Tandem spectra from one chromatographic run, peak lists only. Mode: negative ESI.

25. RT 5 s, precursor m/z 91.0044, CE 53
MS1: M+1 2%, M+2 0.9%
strong (>30%): 54.0447 62.4462 70.7824 77.8219 85.5607

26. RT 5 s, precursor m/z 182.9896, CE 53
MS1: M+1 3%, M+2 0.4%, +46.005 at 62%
strong (>30%): 68.9958 112.9871

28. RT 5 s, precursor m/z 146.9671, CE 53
strong (>30%): 61.9883

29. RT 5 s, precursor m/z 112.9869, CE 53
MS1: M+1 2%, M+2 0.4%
strong (>30%): 68.9959
weak (<5%): 112.9869

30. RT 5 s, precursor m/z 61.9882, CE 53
strong (>30%): 61.9883

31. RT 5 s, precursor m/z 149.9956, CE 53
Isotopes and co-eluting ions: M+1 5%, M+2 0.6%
strong (>30%): 91.9914 106.0062 149.9957
medium (5-30%): 66.9934

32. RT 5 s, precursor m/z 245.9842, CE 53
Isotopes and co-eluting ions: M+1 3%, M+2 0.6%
strong (>30%): 61.9884

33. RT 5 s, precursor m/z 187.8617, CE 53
strong (>30%): 61.9883 141.8693 159.8800
medium (5-30%): 91.9896
weak (<5%): 109.9345

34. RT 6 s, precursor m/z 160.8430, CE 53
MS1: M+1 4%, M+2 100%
strong (>30%): 160.8434
medium (5-30%): 53.7428 67.9786 114.3578 117.9227 146.4684

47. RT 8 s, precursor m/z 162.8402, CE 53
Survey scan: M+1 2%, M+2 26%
strong (>30%): 61.9883
medium (5-30%): 162.8406

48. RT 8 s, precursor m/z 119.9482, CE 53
strong (>30%): 61.9883

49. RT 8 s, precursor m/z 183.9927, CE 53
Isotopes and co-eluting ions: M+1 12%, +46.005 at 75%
strong (>30%): 68.9958 69.9992
medium (5-30%): 112.9871 113.9905
weak (<5%): 60.9099 137.9068 141.8428

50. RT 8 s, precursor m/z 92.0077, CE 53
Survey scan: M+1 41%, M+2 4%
strong (>30%): 65.1744 73.9576 80.6651

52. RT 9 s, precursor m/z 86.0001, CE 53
strong (>30%): 86.0002
medium (5-30%): 55.8268 58.7232 64.2806 68.4385 68.9065 78.7701

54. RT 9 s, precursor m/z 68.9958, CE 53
strong (>30%): 69.0098

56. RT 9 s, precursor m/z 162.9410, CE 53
strong (>30%): 61.9883
weak (<5%): 117.0115

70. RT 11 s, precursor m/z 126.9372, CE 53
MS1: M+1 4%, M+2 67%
strong (>30%): 82.9465
medium (5-30%): 50.0442 60.0819 121.0508

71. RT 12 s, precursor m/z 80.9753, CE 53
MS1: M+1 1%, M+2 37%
strong (>30%): 62.7429

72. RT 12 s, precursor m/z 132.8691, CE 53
strong (>30%): 68.9958 71.0139 115.0050 132.8691
medium (5-30%): 58.0501 91.9895 112.9869

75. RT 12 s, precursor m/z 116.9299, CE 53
strong (>30%): 99.9269 116.9299
medium (5-30%): 73.0298

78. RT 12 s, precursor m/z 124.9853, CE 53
strong (>30%): 61.9883
medium (5-30%): 96.9610
weak (<5%): 77.9510 104.0549

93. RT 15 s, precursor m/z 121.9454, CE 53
strong (>30%): 61.9883
weak (<5%): 75.8354 80.9466 81.4777

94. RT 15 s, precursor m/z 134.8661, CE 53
strong (>30%): 99.9268 134.8668
medium (5-30%): 91.9913 92.0264

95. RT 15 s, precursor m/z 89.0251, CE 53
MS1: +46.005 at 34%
strong (>30%): 89.0251
medium (5-30%): 50.0581 51.3160 58.2274 74.1149

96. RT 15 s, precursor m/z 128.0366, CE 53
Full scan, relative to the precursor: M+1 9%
strong (>30%): 56.7741 79.4250 84.7251 91.9924 92.2674 109.0694 128.0367
medium (5-30%): 50.7352

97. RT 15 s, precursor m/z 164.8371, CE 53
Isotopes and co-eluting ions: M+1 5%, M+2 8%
strong (>30%): 61.9887 91.9921 164.8378
medium (5-30%): 114.5656 144.2706

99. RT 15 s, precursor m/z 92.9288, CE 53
strong (>30%): 65.0148 92.9294

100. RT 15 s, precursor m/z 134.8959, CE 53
strong (>30%): 99.9270 134.8963
medium (5-30%): 52.0185 60.0375 65.0147 92.0262

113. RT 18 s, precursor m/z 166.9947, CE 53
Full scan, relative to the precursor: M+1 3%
strong (>30%): 68.9957
medium (5-30%): 52.0732 71.0001 85.0176 91.1192 103.0122 143.9587

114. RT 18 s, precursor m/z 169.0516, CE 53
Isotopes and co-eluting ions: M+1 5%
strong (>30%): 50.4267 51.7734 56.3326 61.0350 74.5614 83.0145 94.3517 118.9582 160.5121

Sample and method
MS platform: Thermo Q Exactive Orbitrap
Sample: run type: pooled QC; material: Duodenum; treatment group: Quality Control; chromatography: HILIC; Merck SeQuant ZIC-HILIC (150 x 2.1 mm, 5 µm); sample source: Quality Control
Data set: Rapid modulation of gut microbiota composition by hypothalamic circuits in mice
